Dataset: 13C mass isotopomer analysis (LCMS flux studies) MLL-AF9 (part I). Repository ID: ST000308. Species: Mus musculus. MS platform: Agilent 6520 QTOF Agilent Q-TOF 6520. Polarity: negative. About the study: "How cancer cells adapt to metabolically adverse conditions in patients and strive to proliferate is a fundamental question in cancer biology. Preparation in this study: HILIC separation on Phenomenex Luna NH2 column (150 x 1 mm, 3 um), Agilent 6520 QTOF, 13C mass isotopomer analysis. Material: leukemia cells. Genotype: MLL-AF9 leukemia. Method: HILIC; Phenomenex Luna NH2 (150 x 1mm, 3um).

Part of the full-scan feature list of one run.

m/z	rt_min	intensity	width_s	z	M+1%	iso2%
128.035	16.64	1.8e3	28	-	-	-
361.136	16.64	1.4e3	13	-	-	-
132.030	16.65	3.2e3	9	-	-	-
113.035	16.65	3.0e3	8	-	-	-
318.096	16.65	2.8e3	6	-	-	-
185.055	16.65	1.8e3	6	-	-	-
996.008	16.69	3.2e3	6	-	-	-
260.916	16.69	2.6e3	16	1	22	-
458.060	16.69	1.2e3	7	-	-	-
233.924	16.70	1.3e3	29	-	-	-
205.036	16.72	2.2e3	8	-	-	-
286.911	16.72	1.9e3	23	-	-	-
420.010	16.72	1.7e3	10	-	-	-
300.038	16.72	1.4e3	12	-	-	-
366.063	16.74	5.5e3	8	1	19	-
440.025	16.74	2.7e3	10	1	37	32
435.980	16.74	1.7e3	9	1	40	51
420.005	16.74	1.6e3	12	-	-	-
384.031	16.74	1.4e3	10	-	-	-
365.059	16.75	5.6e3	10	-	-	-
271.153	16.75	1.7e3	5	-	-	-
192.959	16.75	1.5e3	9	-	-	-
346.065	16.75	1.3e3	6	-	-	-
308.077	16.79	2.1e3	21	-	-	-
115.076	16.79	1.9e3	98	-	-	-
246.058	16.79	1.8e3	12	-	-	-
214.913	16.79	1.4e3	35	-	-	-
249.034	16.80	3.3e3	12	-	-	-
331.106	16.80	1.7e3	5	-	-	-
521.114	16.80	1.5e3	12	-	-	-
261.061	16.80	1.2e3	7	-	-	-
262.058	16.82	2.0e3	5	-	-	-
781.326	16.85	2.9e3	9	2	77	-
372.969	16.87	3.0e3	13	-	-	-
458.220	16.87	1.5e3	85	-	-	-
162.838	16.89	2.7e3	234	-	-	-
114.018	16.89	1.3e3	11	-	-	-
147.028	16.90	5.0e3	10	-	-	-
87.008	16.90	3.1e3	11	-	-	-
85.028	16.90	3.1e3	10	-	-	-
192.956	16.90	1.8e3	14	-	-	-
131.023	16.90	1.6e3	11	-	-	-
425.092	16.92	2.9e3	9	1	32	-
299.003	16.92	2.6e3	10	1	26	-
410.083	16.92	2.3e3	10	-	-	-
413.081	16.92	2.3e3	11	-	-	-
197.807	16.92	2.0e3	15	-	-	-
130.021	16.94	2.4e3	10	-	-	-
351.052	16.95	3.7e3	10	1	22	-
425.013	16.95	1.4e3	8	-	-	-
420.969	16.95	1.3e3	8	-	-	-
350.048	16.97	3.6e3	9	-	-	-
353.003	16.97	1.8e3	11	-	-	-
384.993	16.97	1.8e3	9	1	35	-
659.761	17.02	1.8e3	9	2	66	-
685.200	17.02	1.6e3	10	1	44	-
230.011	17.04	2.0e3	7	-	-	-
160.042	17.05	4.0e3	9	1	15	-
501.262	17.05	2.0e3	43	-	-	-
308.074	17.05	1.6e3	21	-	-	-
272.089	17.05	1.4e3	20	-	-	-
100.040	17.05	1.4e3	7	-	-	-
170.044	17.07	5.6e3	10	-	-	-
324.021	17.07	3.8e3	8	-	-	-
136.933	17.09	1.8e3	39	-	-	-
261.053	17.09	1.6e3	28	-	-	-
210.933	17.09	1.3e3	16	-	-	-
415.178	17.09	1.2e3	10	-	-	-
521.112	17.10	1.6e3	53	-	-	-
325.031	17.12	4.3e3	33	1	26	-
422.091	17.12	4.2e3	13	1	43	-
519.109	17.12	2.9e3	54	-	-	-
389.122	17.12	1.7e3	20	-	-	-
143.107	17.12	1.6e3	126	-	-	-
332.914	17.14	3.4e3	57	-	-	-
189.039	17.14	3.1e3	9	-	-	-
237.005	17.14	1.5e3	8	-	-	-
436.101	17.14	1.3e3	8	-	-	-
175.039	17.15	4.9e3	31	-	-	-
171.030	17.15	1.4e3	7	-	-	-
452.095	17.17	1.9e3	10	-	-	-
502.254	17.17	1.5e3	127	-	-	-
488.272	17.17	1.5e3	21	-	-	-
145.052	17.17	1.2e3	4	-	-	-
621.035	17.19	3.0e3	9	1	29	-
275.934	17.20	1.3e3	30	-	-	-
276.931	17.22	3.4e3	54	-	-	-
345.088	17.24	3.8e3	274	-	-	-
327.036	17.24	1.5e3	13	-	-	-
147.026	17.24	1.3e3	15	-	-	-
173.002	17.25	1.9e3	14	-	-	-
517.268	17.25	1.7e3	30	-	-	-
271.999	17.27	2.3e3	11	-	-	-
288.066	17.27	1.6e3	132	-	-	-
274.047	17.29	2.8e3	6	-	-	-
402.994	17.29	2.2e3	11	-	-	-
616.980	17.29	1.3e3	10	-	-	-
970.474	17.30	1.2e3	9	1	64	-
501.264	17.32	2.1e3	24	-	-	-
486.248	17.32	1.9e3	115	-	-	-
